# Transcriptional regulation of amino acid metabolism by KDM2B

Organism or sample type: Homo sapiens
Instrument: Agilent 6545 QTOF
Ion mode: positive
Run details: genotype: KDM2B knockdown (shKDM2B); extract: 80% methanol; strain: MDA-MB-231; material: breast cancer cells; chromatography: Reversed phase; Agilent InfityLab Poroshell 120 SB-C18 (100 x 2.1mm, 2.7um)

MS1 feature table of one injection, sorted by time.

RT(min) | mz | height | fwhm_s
1.63 | 150.055 | 9.9e5 | 4
1.63 | 228.097 | 8.7e5 | 3
1.63 | 190.107 | 5.1e5 | 6
1.63 | 158.117 | 4.7e5 | 3
1.63 | 359.521 | 4.5e5 | 5
1.63 | 288.195 | 2.9e5 | 21
1.63 | 762.093 | 2.6e5 | 3
1.63 | 300.120 | 2.0e5 | 3
1.64 | 139.050 | 1.3e6 | 3
1.64 | 346.046 | 1.2e6 | 8
1.64 | 993.180 | 1.1e6 | 3
1.64 | 172.152 | 3.9e5 | 18
1.64 | 208.081 | 2.5e5 | 4
1.64 | 129.066 | 2.3e5 | 5
1.64 | 735.120 | 1.8e5 | 6
1.65 | 374.042 | 7.5e5 | 7
1.65 | 354.095 | 5.4e5 | 6
1.65 | 946.725 | 5.1e5 | 3
1.65 | 671.148 | 4.8e5 | 4
1.65 | 174.127 | 3.8e5 | 38
1.65 | 512.558 | 3.5e5 | 3
1.65 | 1124.740 | 3.3e5 | 3
1.65 | 945.241 | 3.1e5 | 5
1.65 | 376.038 | 2.9e5 | 7
1.65 | 191.146 | 2.3e5 | 30
1.65 | 269.283 | 2.3e5 | 161
1.65 | 283.263 | 2.0e5 | 277
1.65 | 108.045 | 1.9e5 | 21
1.66 | 291.063 | 8.1e5 | 3
1.66 | 645.148 | 5.9e5 | 4
1.66 | 1100.267 | 5.1e5 | 3
1.66 | 245.059 | 4.4e5 | 5
1.66 | 274.104 | 4.0e5 | 5
1.66 | 322.070 | 3.9e5 | 5
1.66 | 361.001 | 3.5e5 | 7
1.66 | 933.249 | 3.2e5 | 4
1.66 | 131.089 | 3.2e5 | 3
1.66 | 393.029 | 2.3e5 | 7
1.66 | 491.157 | 2.1e5 | 5
1.66 | 631.169 | 1.8e5 | 5
1.67 | 162.022 | 9.0e5 | 3
1.67 | 647.165 | 8.1e5 | 4
1.67 | 1075.798 | 6.0e5 | 3
1.67 | 143.034 | 5.5e5 | 26
1.67 | 321.086 | 3.6e5 | 5
1.67 | 142.032 | 3.6e5 | 4
1.67 | 307.102 | 3.5e5 | 6
1.67 | 173.091 | 3.4e5 | 3
1.67 | 356.074 | 2.9e5 | 6
1.67 | 1086.787 | 2.5e5 | 4
1.67 | 304.113 | 2.1e5 | 3
1.67 | 583.202 | 2.0e5 | 3
1.67 | 392.042 | 1.6e5 | 7
1.67 | 181.044 | 1.6e5 | 3
1.67 | 275.110 | 1.5e5 | 4
1.68 | 307.083 | 5.4e5 | 6
1.68 | 247.140 | 3.4e5 | 3
1.69 | 198.037 | 1.0e6 | 6
1.69 | 254.589 | 5.5e5 | 5
1.69 | 944.237 | 5.2e5 | 5
1.69 | 508.171 | 3.4e5 | 4
1.69 | 650.944 | 3.4e5 | 6
1.69 | 292.076 | 2.9e5 | 4
1.69 | 362.010 | 2.9e5 | 7
1.69 | 867.998 | 2.1e5 | 7
1.69 | 189.956 | 1.6e5 | 6
1.69 | 155.106 | 1.5e5 | 14
1.69 | 109.101 | 1.5e5 | 40
1.70 | 251.069 | 1.4e6 | 5
1.70 | 205.064 | 1.0e6 | 4
1.70 | 190.963 | 8.9e5 | 5
1.70 | 158.044 | 6.7e5 | 5
1.70 | 113.021 | 5.5e5 | 6
1.70 | 233.981 | 4.0e5 | 5
1.70 | 669.092 | 3.6e5 | 6
1.70 | 91.039 | 3.5e5 | 10
1.70 | 815.084 | 3.2e5 | 7
1.70 | 668.086 | 3.1e5 | 6
1.70 | 111.044 | 2.7e5 | 19
1.70 | 653.126 | 2.5e5 | 6
1.70 | 193.002 | 2.3e5 | 5
1.72 | 101.003 | 1.2e6 | 5
1.72 | 379.127 | 7.1e5 | 4
1.72 | 659.137 | 4.5e5 | 7
1.72 | 412.138 | 3.1e5 | 5
1.72 | 231.097 | 2.5e5 | 5
1.72 | 451.035 | 1.7e5 | 3
1.72 | 141.091 | 1.6e5 | 30
1.73 | 221.981 | 1.4e6 | 7
1.73 | 80.025 | 6.1e5 | 5
1.73 | 207.966 | 4.7e5 | 8
1.73 | 157.035 | 4.4e5 | 3
1.73 | 473.136 | 3.2e5 | 4
1.73 | 139.086 | 2.6e5 | 5
1.73 | 325.106 | 2.3e5 | 3
1.73 | 396.978 | 1.8e5 | 4
1.73 | 436.433 | 1.7e5 | 148
1.73 | 222.989 | 1.6e5 | 5
1.73 | 526.181 | 1.5e5 | 2
1.74 | 282.119 | 5.2e5 | 3
1.74 | 368.148 | 5.1e5 | 3
1.74 | 302.121 | 3.3e5 | 5
1.74 | 374.035 | 1.8e5 | 3
1.75 | 241.079 | 1.0e6 | 4
1.75 | 169.035 | 9.8e5 | 4
1.75 | 194.022 | 6.3e5 | 3
1.75 | 529.984 | 4.1e5 | 17
1.75 | 365.112 | 3.6e5 | 4
1.75 | 196.181 | 3.3e5 | 5
1.75 | 286.139 | 1.9e5 | 5
1.75 | 206.102 | 1.4e5 | 5
1.76 | 188.035 | 1.5e6 | 6
1.76 | 225.622 | 3.9e5 | 3
1.76 | 450.237 | 2.9e5 | 3
1.76 | 94.065 | 1.8e5 | 14
1.76 | 429.439 | 1.5e5 | 51
1.77 | 175.090 | 1.5e6 | 29
1.77 | 342.085 | 1.4e5 | 3
1.79 | 247.128 | 1.0e6 | 5
1.79 | 189.123 | 7.5e5 | 4
1.79 | 250.037 | 7.0e5 | 8
1.79 | 132.102 | 4.7e5 | 10
1.79 | 428.036 | 4.3e5 | 21
1.79 | 264.155 | 2.9e5 | 6
1.79 | 608.087 | 1.7e5 | 11
1.80 | 236.997 | 1.0e6 | 6
1.80 | 405.208 | 6.7e5 | 5
1.80 | 201.087 | 6.1e5 | 6
1.80 | 160.144 | 5.2e5 | 4
1.80 | 233.113 | 3.4e5 | 5
1.80 | 198.097 | 3.3e5 | 12
1.80 | 322.105 | 2.9e5 | 6
1.80 | 422.035 | 1.8e5 | 15
1.80 | 224.614 | 1.5e5 | 4
1.81 | 139.002 | 1.2e6 | 6
1.81 | 407.042 | 7.9e5 | 5
1.81 | 291.950 | 4.9e5 | 6
1.81 | 230.990 | 4.5e5 | 5
1.81 | 429.025 | 2.8e5 | 5
1.81 | 366.096 | 2.6e5 | 5
1.81 | 292.959 | 2.6e5 | 6
1.81 | 509.155 | 2.5e5 | 5
1.81 | 437.972 | 1.5e5 | 5
1.82 | 147.028 | 1.3e6 | 6
1.82 | 157.013 | 6.1e5 | 6
1.82 | 344.090 | 4.6e5 | 4
1.82 | 111.008 | 4.2e5 | 6
1.82 | 255.080 | 2.6e5 | 6
1.82 | 276.986 | 1.8e5 | 7
1.83 | 229.154 | 1.2e6 | 5
1.83 | 172.152 | 3.5e5 | 4
1.83 | 238.092 | 2.1e5 | 4
1.84 | 248.148 | 6.2e5 | 4
1.84 | 267.100 | 5.6e5 | 4
1.84 | 304.113 | 4.2e5 | 6
1.84 | 291.082 | 3.6e5 | 6
1.84 | 120.981 | 3.5e5 | 18
1.84 | 245.076 | 2.4e5 | 7
1.86 | 164.984 | 8.8e5 | 30
1.86 | 119.085 | 4.1e5 | 29
1.86 | 86.060 | 4.1e5 | 49
1.86 | 110.060 | 3.7e5 | 61
1.87 | 155.081 | 5.8e5 | 4
1.87 | 526.953 | 1.7e5 | 13
1.87 | 303.184 | 1.5e5 | 9
1.88 | 436.148 | 5.2e5 | 4
1.88 | 125.071 | 2.8e5 | 3
1.88 | 483.991 | 1.9e5 | 29
1.88 | 514.108 | 1.7e5 | 5
1.89 | 134.060 | 8.7e5 | 3
1.89 | 154.086 | 6.5e5 | 4
1.89 | 118.979 | 2.8e5 | 41
1.89 | 175.985 | 2.6e5 | 9
1.89 | 172.976 | 2.3e5 | 13
1.89 | 90.948 | 2.2e5 | 8
1.89 | 149.012 | 2.0e5 | 5
1.89 | 195.081 | 1.8e5 | 4
1.89 | 95.086 | 1.6e5 | 35
1.90 | 278.572 | 4.2e5 | 6
1.90 | 202.180 | 2.9e5 | 4
1.90 | 209.096 | 2.2e5 | 5
1.90 | 187.008 | 2.0e5 | 11
1.90 | 166.984 | 1.4e5 | 24
1.91 | 158.153 | 2.5e5 | 4
1.91 | 140.034 | 1.8e5 | 3
1.92 | 328.105 | 1.3e6 | 7
1.92 | 310.095 | 8.4e5 | 7
1.92 | 186.058 | 6.0e5 | 5
1.92 | 172.152 | 3.6e5 | 7
1.92 | 200.175 | 1.7e5 | 5
1.94 | 107.070 | 3.8e5 | 5
1.94 | 271.238 | 1.9e5 | 5
1.94 | 235.169 | 1.8e5 | 23
1.95 | 314.083 | 1.2e6 | 6
1.95 | 96.042 | 8.7e5 | 5
1.95 | 446.084 | 2.8e5 | 9
1.95 | 188.128 | 2.4e5 | 5
1.95 | 423.117 | 2.3e5 | 6
1.95 | 205.003 | 2.2e5 | 5
1.95 | 262.001 | 1.9e5 | 7
